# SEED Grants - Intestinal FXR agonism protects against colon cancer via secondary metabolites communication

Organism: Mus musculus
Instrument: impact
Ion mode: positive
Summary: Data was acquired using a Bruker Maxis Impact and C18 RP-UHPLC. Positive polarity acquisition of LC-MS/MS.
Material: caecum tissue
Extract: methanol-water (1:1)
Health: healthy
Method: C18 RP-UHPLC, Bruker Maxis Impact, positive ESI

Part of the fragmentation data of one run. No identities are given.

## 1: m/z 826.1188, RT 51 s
188.071 30
189.073 3
205.097 9
540.005 2
622.029 100
623.032 14

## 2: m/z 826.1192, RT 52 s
146.060 3
188.071 32
189.073 4
205.098 9
622.029 100
623.032 13

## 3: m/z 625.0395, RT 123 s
331.950 2
393.971 3
413.978 3
455.985 3
475.997 4
477.990 6
540.007 12
541.008 4
558.018 5
622.029 100
623.032 31

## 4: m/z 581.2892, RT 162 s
102.092 12
121.039 3
123.116 4
136.073 6
204.134 5
217.120 5
243.096 4
282.176 4
338.952 3
356.226 4
381.246 4
440.775 3
441.332 5
492.748 3
501.336 100
502.339 36
503.341 4
581.294 23

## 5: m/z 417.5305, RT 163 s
84.046 12
86.097 26
91.055 13
110.070 24
119.051 15
129.107 11
136.075 100
137.077 18
147.044 22
148.046 11
183.111 14
201.126 28
220.117 31
221.105 15
249.096 24
257.140 22
285.133 16
294.185 13

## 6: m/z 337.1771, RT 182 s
93.070 7
107.088 7
121.040 47
123.045 9
128.950 7
139.049 100
140.053 18
148.074 11
149.113 7
153.036 8
159.994 8
183.108 8
183.151 16
197.125 10
233.073 11
236.107 9
259.077 8
293.157 12

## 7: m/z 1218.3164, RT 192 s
390.043 8
408.054 100
409.057 26
552.093 20
553.100 11
570.107 10
714.146 21
715.148 12
732.157 10
733.157 6
876.200 36
877.202 13
1038.256 23
1039.250 16
1040.251 6
1056.273 10
1200.309 11
1218.320 46

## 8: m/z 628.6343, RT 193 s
110.069 17
156.079 10
201.127 5
245.113 6
271.134 6
287.065 7
299.060 6
345.114 6
356.157 6
366.191 7
390.043 100
391.047 31
392.046 10
408.055 11
423.088 9
442.086 6
502.156 7
585.142 7

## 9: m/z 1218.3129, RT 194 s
390.046 16
408.054 66
409.055 22
552.096 49
553.098 15
714.146 42
715.147 15
716.148 7
732.165 7
840.190 7
876.202 100
877.202 38
878.204 15
1038.253 31
1039.253 17
1056.264 11
1200.304 12
1218.314 77

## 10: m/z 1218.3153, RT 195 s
390.043 15
408.054 86
409.055 21
552.095 40
553.104 11
570.107 9
714.150 47
715.151 12
840.178 10
858.194 7
876.200 100
877.203 30
878.198 15
1038.249 34
1039.257 19
1058.272 6
1200.307 8
1218.315 50

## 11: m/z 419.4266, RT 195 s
134.065 10
140.023 10
149.016 9
166.083 11
177.008 9
179.093 14
191.040 13
192.048 23
200.043 12
239.044 15
261.027 12
348.085 100
349.087 29
374.068 52
375.069 28
376.073 11
390.044 18
408.051 48

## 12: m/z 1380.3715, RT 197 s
390.042 23
391.050 5
408.055 5
534.086 18
552.096 21
553.095 8
714.148 100
715.153 38
716.150 10
876.201 66
877.207 26
878.206 7
1038.255 27
1039.256 12
1040.263 5
1200.309 14
1201.314 6
1380.366 45

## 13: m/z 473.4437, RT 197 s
182.033 9
191.037 32
192.048 19
200.042 13
201.052 15
209.050 12
243.018 10
272.064 13
273.076 17
348.088 56
349.092 10
374.067 24
375.069 14
390.045 100
391.050 30
408.053 21
409.063 12
455.312 8

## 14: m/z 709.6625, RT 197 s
126.054 5
127.056 3
186.079 3
204.088 7
321.048 3
346.053 3
390.041 100
391.049 21
392.041 7
408.055 10
423.080 9
441.090 4
525.117 3
552.098 5
585.138 14
586.151 3
622.029 4
707.196 3

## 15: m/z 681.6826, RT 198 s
127.037 4
136.080 4
145.054 6
277.052 4
297.046 4
312.101 4
348.083 8
374.069 10
390.041 32
391.047 5
391.075 4
392.049 4
408.053 12
534.092 4
540.009 7
552.098 18
622.028 100
623.033 16

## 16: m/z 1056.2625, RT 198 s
348.087 5
390.042 8
408.053 100
409.057 26
410.053 8
552.096 33
553.096 11
554.090 3
570.109 4
714.148 27
715.154 11
716.155 5
732.162 6
876.201 36
877.203 11
878.207 7
1038.249 8
1056.264 49

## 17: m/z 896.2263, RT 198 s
348.088 8
349.093 3
390.046 14
391.041 3
408.052 100
409.056 21
410.054 6
552.095 16
553.095 5
570.108 5
714.145 8
715.157 2
732.160 7
733.154 5
734.173 35
735.174 12
894.207 5
896.227 44

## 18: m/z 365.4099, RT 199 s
93.046 22
119.091 13
121.042 41
122.012 13
139.050 95
158.995 16
162.028 14
182.994 19
191.021 15
193.125 20
201.001 13
219.017 25
239.048 13
331.157 18
347.076 17
348.089 100
349.089 42
349.178 66

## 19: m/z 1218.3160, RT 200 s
390.043 30
391.048 7
408.057 10
409.057 5
534.086 26
535.085 8
552.096 26
553.099 6
714.147 100
715.152 35
716.148 10
876.200 49
877.200 18
878.205 7
1038.252 14
1039.258 7
1200.305 5
1218.318 47

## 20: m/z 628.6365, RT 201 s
102.053 8
129.069 7
136.079 9
186.124 7
273.054 8
310.154 8
324.135 9
366.174 7
374.057 8
374.113 8
390.043 100
391.047 17
398.667 9
423.079 9
424.087 8
441.085 15
469.537 7
511.095 8

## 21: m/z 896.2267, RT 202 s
348.087 22
349.089 4
374.066 12
390.046 27
391.045 6
408.054 100
409.056 26
410.056 9
552.096 49
553.099 17
554.096 6
714.151 17
715.154 5
734.172 33
735.178 12
736.178 3
894.208 10
896.227 64

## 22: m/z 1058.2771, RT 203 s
390.043 37
391.049 7
408.051 16
409.058 4
534.085 31
535.089 8
552.097 29
553.101 7
696.143 4
714.147 100
715.150 41
716.151 22
717.150 5
876.202 38
877.206 18
878.205 8
1056.260 16
1058.281 60

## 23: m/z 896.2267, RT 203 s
145.046 4
348.087 21
374.064 10
375.063 5
390.041 32
391.044 10
392.052 5
408.052 100
409.059 30
410.048 7
552.093 45
553.100 13
714.157 16
715.157 5
734.171 32
735.180 17
736.177 8
896.228 58

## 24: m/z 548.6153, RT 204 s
116.071 6
120.081 7
130.084 6
136.075 7
177.005 6
221.032 6
227.106 6
239.046 12
239.191 5
243.130 8
281.053 7
374.059 6
383.083 12
390.041 100
391.044 27
392.060 10
401.094 6
545.142 16

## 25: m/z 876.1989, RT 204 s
135.050 7
173.018 6
177.016 6
187.151 7
215.143 11
374.071 12
390.046 9
392.071 16
408.061 11
443.245 6
536.121 100
537.131 11
538.101 6
681.166 7
698.174 60
699.175 18
860.211 9
874.423 8

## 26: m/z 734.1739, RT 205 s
348.087 29
349.088 8
374.066 13
375.067 4
390.040 13
391.046 2
408.053 100
409.055 25
410.054 6
552.097 10
553.099 4
734.174 27

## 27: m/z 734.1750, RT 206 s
131.005 2
149.011 2
348.087 33
349.090 11
374.066 15
375.069 7
390.042 12
391.042 3
408.054 100
409.058 18
410.051 6
552.094 6
553.100 2
554.106 2
622.026 5
734.171 21

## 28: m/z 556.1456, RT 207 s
120.081 4
129.107 3
145.067 3
197.125 3
201.116 3
244.167 4
249.095 3
331.170 3
332.157 3
348.086 55
349.089 10
374.064 25
375.070 6
392.076 100
393.080 29
394.080 6
397.178 3
556.146 47

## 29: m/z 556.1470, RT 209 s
116.069 3
167.019 3
199.083 3
201.145 3
223.076 3
226.118 3
243.122 3
348.088 48
349.087 9
374.065 27
375.071 7
390.043 16
392.075 100
393.079 23
394.081 4
445.187 3
554.140 3
556.144 46

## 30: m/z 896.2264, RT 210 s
348.087 6
374.066 8
390.044 100
391.049 13
392.045 9
408.055 38
409.056 9
534.085 45
535.085 15
552.097 44
553.095 14
570.114 5
696.136 12
714.149 92
715.151 38
716.149 8
717.148 4
896.233 63

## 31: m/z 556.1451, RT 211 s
348.086 61
349.090 13
350.094 2
374.066 30
375.068 7
392.076 100
393.080 30
394.084 4
408.055 3
556.145 45

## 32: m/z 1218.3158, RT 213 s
390.040 16
534.083 5
552.098 63
553.097 21
554.089 9
696.154 5
697.141 5
714.148 100
715.147 35
716.150 9
876.202 42
877.206 20
1038.256 24
1039.260 10
1040.261 5
1200.315 5
1201.329 5
1218.312 45

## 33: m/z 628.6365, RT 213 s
136.075 10
272.159 11
306.979 7
321.055 7
340.131 6
390.045 100
391.049 31
392.042 21
408.170 7
410.035 7
417.178 8
423.084 11
441.105 12
470.031 7
552.101 7
585.125 13
586.131 6
625.754 7

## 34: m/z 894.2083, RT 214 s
348.088 13
374.063 20
375.068 9
390.041 37
391.038 5
408.053 100
409.058 16
552.093 65
553.098 27
554.097 10
696.132 23
697.139 7
714.147 96
715.154 31
716.145 6
876.203 10
877.209 5
894.213 61

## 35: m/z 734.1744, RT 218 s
348.087 15
349.089 3
374.066 9
375.070 2
390.042 100
391.045 23
392.044 7
408.054 30
409.055 6
534.085 20
535.090 5
536.084 2
552.095 18
553.097 5
734.174 36

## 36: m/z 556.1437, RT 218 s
120.079 3
186.127 5
201.123 4
203.083 2
283.114 3
313.180 3
348.087 46
349.090 11
350.092 5
374.065 58
375.071 18
376.070 4
392.076 85
393.082 14
394.097 3
415.087 3
538.302 3
556.145 100

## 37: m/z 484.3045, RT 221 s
110.072 37
133.102 5
140.068 5
144.081 5
156.076 39
156.106 6
175.111 5
183.055 5
213.120 6
293.212 8
326.144 5
384.214 10
436.287 7
438.294 22
439.299 7
441.324 8
482.290 10
484.300 100

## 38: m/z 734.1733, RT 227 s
167.022 9
176.120 8
245.108 8
348.087 19
350.093 7
374.063 13
390.043 100
391.042 22
408.054 31
474.192 7
534.116 9
552.094 66
553.100 16
554.094 7
622.028 13
714.172 8
732.162 57
734.171 28

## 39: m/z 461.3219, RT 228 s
102.056 9
104.052 38
114.054 5
116.070 20
129.103 5
133.031 73
150.057 100
158.061 5
159.115 9
161.133 7
175.108 35
193.121 7
211.135 9
257.188 8
275.205 8
293.203 7
329.207 6
461.320 7

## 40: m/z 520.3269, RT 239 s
114.054 100
114.080 3
115.059 5
120.080 3
128.060 2
149.076 3
190.986 2
230.140 2
302.065 2
343.104 2
348.089 4
364.252 2
456.304 4
474.319 20
475.329 5
476.322 3
517.353 5
520.325 33

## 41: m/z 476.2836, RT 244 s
98.096 4
124.081 4
126.054 31
136.074 3
139.110 4
144.064 15
156.072 4
167.021 4
172.060 20
190.070 100
191.074 19
211.138 6
267.094 4
269.123 3
272.147 4
293.213 4
333.204 4
344.166 4

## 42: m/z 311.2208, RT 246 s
101.065 4
107.085 4
108.078 5
109.065 4
149.096 5
174.125 4
192.137 16
194.155 7
210.147 7
210.188 3
211.108 5
236.219 5
264.230 6
274.217 11
282.202 3
282.242 4
292.226 100
293.230 26

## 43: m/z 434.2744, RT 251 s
102.053 35
125.044 6
130.051 13
148.060 100
149.063 9
151.110 4
181.120 5
185.126 5
192.105 5
193.115 6
203.062 6
211.138 7
242.116 4
293.212 8
302.154 5
320.179 5
432.328 4
434.281 6

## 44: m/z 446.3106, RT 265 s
114.090 57
142.085 9
158.082 6
160.096 100
171.112 7
173.117 6
196.167 6
214.180 12
226.214 8
239.186 8
240.163 6
271.235 26
272.195 7
301.211 20
302.211 6
354.251 6
429.313 6
446.311 7

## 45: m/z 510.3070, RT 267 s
102.054 8
123.045 6
159.117 9
161.135 6
165.054 42
166.057 9
178.085 34
195.115 7
224.091 100
224.177 7
225.093 12
226.099 9
238.142 9
309.256 7
337.258 9
456.308 6
508.294 8
510.314 9

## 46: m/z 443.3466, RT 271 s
84.081 4
109.100 7
114.089 7
130.085 15
140.107 5
158.124 5
160.098 9
172.136 6
223.183 8
224.165 6
226.180 4
242.174 16
269.190 6
270.171 6
287.195 100
288.200 17
290.216 5
314.201 4

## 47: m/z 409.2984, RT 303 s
112.056 31
133.104 36
139.049 100
146.994 24
147.116 32
161.132 25
164.115 26
173.139 56
213.163 27
279.113 25
281.225 25
302.219 28
319.238 31
337.253 35
346.272 30
355.261 73
390.051 36
407.249 36

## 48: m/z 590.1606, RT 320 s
178.968 9
204.059 9
206.066 20
229.156 10
279.123 8
398.934 9
409.165 11
453.146 8
458.330 10
472.289 11
488.280 9
489.278 8
531.145 81
532.154 11
533.184 9
588.163 8
588.395 8
590.159 100

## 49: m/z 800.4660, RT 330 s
120.077 8
129.100 13
136.079 18
187.108 5
227.966 6
342.191 7
409.162 100
409.257 8
410.164 38
411.164 19
413.270 7
414.293 24
415.298 6
416.300 5
615.367 6
652.339 5
750.692 5
754.425 6

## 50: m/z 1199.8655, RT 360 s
413.267 16
414.270 5
415.281 100
416.286 27
417.288 4
433.293 28
434.294 8
807.573 12
808.577 6

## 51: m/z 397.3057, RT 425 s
133.062 43
157.016 25
170.994 23
174.989 25
185.009 60
189.005 60
199.026 31
203.019 57
213.038 20
215.057 36
289.092 19
335.166 44
337.184 49
339.218 26
353.183 30
354.187 27
355.196 100
357.229 20

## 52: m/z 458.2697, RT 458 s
102.059 8
126.033 8
133.030 8
145.102 6
151.109 7
174.149 7
188.068 6
327.234 10
345.905 8
355.212 9
362.265 7
380.756 6
396.319 6
438.327 8
441.343 7
455.091 7
456.253 11
458.275 100

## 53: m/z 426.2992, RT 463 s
112.991 8
120.081 13
125.022 8
129.066 6
140.072 9
162.049 7
222.039 6
242.923 6
288.968 6
310.754 8
327.229 8
344.139 7
381.179 6
396.218 6
405.738 6
420.757 7
424.290 12
426.298 100

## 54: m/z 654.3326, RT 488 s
239.047 3
337.024 17
345.211 5
351.230 3
363.217 4
365.215 3
393.087 22
394.086 3
449.154 2
469.108 2
525.181 27
526.186 7
581.243 100
582.246 31
583.251 3
637.306 52
638.306 17
639.308 5

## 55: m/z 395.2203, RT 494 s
116.973 28
140.984 20
148.962 22
156.979 21
157.017 28
158.995 23
167.034 19
170.995 33
173.011 23
174.989 84
176.987 19
177.002 20
181.052 20
185.046 19
189.004 100
191.002 28
195.070 30
367.196 30

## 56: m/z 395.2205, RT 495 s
116.982 26
131.000 23
142.999 17
148.965 25
153.020 18
156.978 26
157.015 27
158.994 27
161.010 28
170.995 28
173.008 37
174.991 100
176.988 44
177.004 59
189.007 98
203.024 31
209.083 19
347.189 18

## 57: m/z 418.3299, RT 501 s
131.001 13
159.009 8
165.049 7
172.994 7
174.994 8
181.059 9
183.042 9
188.997 9
191.005 8
198.023 7
199.025 14
203.021 24
205.018 15
213.043 8
293.103 7
337.167 13
339.162 8
418.330 100

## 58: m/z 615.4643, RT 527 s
114.959 6
147.119 5
153.026 7
185.014 6
232.136 5
235.133 5
284.815 5
288.002 4
306.213 4
317.206 7
335.217 24
336.227 9
341.369 4
394.938 5
397.042 4
443.738 6
463.063 5
615.458 100

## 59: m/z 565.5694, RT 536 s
175.052 4
254.853 5
255.092 5
281.295 11
282.281 100
283.280 12
299.301 12
307.882 4
309.321 15
310.310 85
311.319 18
327.338 12
341.323 4
347.357 4
359.147 4
361.205 5
365.334 5
432.753 5

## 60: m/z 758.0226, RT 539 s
163.104 9
175.142 7
199.119 7
271.150 9
273.168 7
389.252 18
449.992 7
505.332 7
563.371 10
564.392 10
566.710 7
583.032 7
590.646 8
621.402 7
636.106 7
640.259 8
681.476 8
758.021 100

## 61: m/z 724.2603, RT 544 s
627.169 4
629.172 2
667.202 11
668.197 3
669.199 3
683.234 100
684.238 30
685.231 45
686.233 12

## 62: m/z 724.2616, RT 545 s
101.071 3
151.114 3
153.060 2
185.057 2
219.133 2
241.196 3
241.999 2
398.010 3
455.125 2
627.180 4
667.209 3
669.201 4
677.243 3
683.231 100
684.236 42
685.229 38
686.248 7
703.246 3

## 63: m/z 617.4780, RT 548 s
99.994 7
133.102 6
184.884 7
284.813 5
290.011 7
335.221 48
341.741 8
344.725 8
359.712 7
415.976 5
455.973 7
475.999 7
478.002 14
540.012 15
540.068 8
558.016 10
615.457 9
617.476 100

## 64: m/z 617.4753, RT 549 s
95.010 7
174.073 6
184.887 12
227.047 6
256.856 7
269.934 7
317.212 8
335.221 48
336.235 14
337.328 8
342.314 7
455.986 13
477.987 11
478.845 8
540.010 19
556.678 6
558.031 9
617.477 100

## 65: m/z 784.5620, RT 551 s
117.092 29
184.076 46
190.902 24
233.176 42
333.932 19
389.253 100
430.239 19
447.297 69
448.302 39
505.342 37
506.339 23
525.491 20
563.380 63
621.421 81
637.154 22
679.460 29
680.460 23
737.495 45

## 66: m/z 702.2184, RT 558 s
167.053 12
223.064 36
225.043 43
266.992 19
281.051 15
285.010 12
286.019 12
299.062 67
341.020 24
342.027 17
355.071 100
356.069 16
357.065 23
359.033 53
371.107 33
372.096 12
373.080 25
429.089 29

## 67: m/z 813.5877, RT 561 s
117.089 43
175.137 32
184.075 38
233.176 37
244.175 23
313.201 37
389.253 77
447.290 50
448.290 36
505.340 70
563.382 100
564.370 37
621.425 51
679.458 82
680.469 36
737.504 41
738.505 23
795.544 38

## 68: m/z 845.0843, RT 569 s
117.092 5
164.925 5
186.123 4
195.013 4
233.176 13
284.812 11
313.198 4
389.252 14
503.325 4
505.333 10
506.337 5
563.380 12
621.417 16
622.458 6
679.457 14
737.505 11
795.557 11
845.082 100

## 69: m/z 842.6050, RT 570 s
117.092 45
175.133 87
233.176 76
255.160 33
313.201 27
331.214 75
389.253 96
447.291 100
448.294 45
505.344 48
563.371 98
564.377 28
621.417 52
622.426 39
679.457 87
738.513 36
795.549 54
796.549 38

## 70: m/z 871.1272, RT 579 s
117.093 62
157.122 33
175.133 53
186.124 27
313.196 31
389.247 47
447.297 53
448.300 40
505.336 39
563.374 64
621.417 94
622.433 44
679.464 100
680.458 27
737.489 48
795.553 41
853.589 42
854.592 32

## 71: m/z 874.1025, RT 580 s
117.092 11
244.165 10
371.240 6
389.251 9
447.294 18
505.342 9
563.378 13
564.376 7
621.424 15
679.449 9
679.481 13
737.502 12
738.513 5
796.564 5
797.576 5
853.589 8
854.574 7
874.104 100

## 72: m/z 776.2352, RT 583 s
167.054 28
223.063 24
224.064 12
225.045 16
285.013 19
299.062 38
300.063 15
301.061 13
341.016 15
355.070 100
356.075 23
359.027 52
360.029 13
371.099 20
372.104 13
373.083 23
429.093 29
430.090 12

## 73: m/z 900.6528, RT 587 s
157.126 45
175.134 77
186.124 33
291.214 34
309.228 38
313.195 42
331.208 35
389.250 78
447.292 42
505.334 82
506.335 29
563.383 86
621.416 89
622.438 34
679.459 81
737.493 100
795.554 51
853.585 54

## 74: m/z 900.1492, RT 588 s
117.090 86
175.137 34
233.176 37
291.216 39
389.251 80
445.266 31
447.289 69
505.333 64
563.375 78
564.378 27
621.424 77
622.427 32
679.459 67
680.465 32
737.507 100
795.551 43
796.542 28
853.595 46
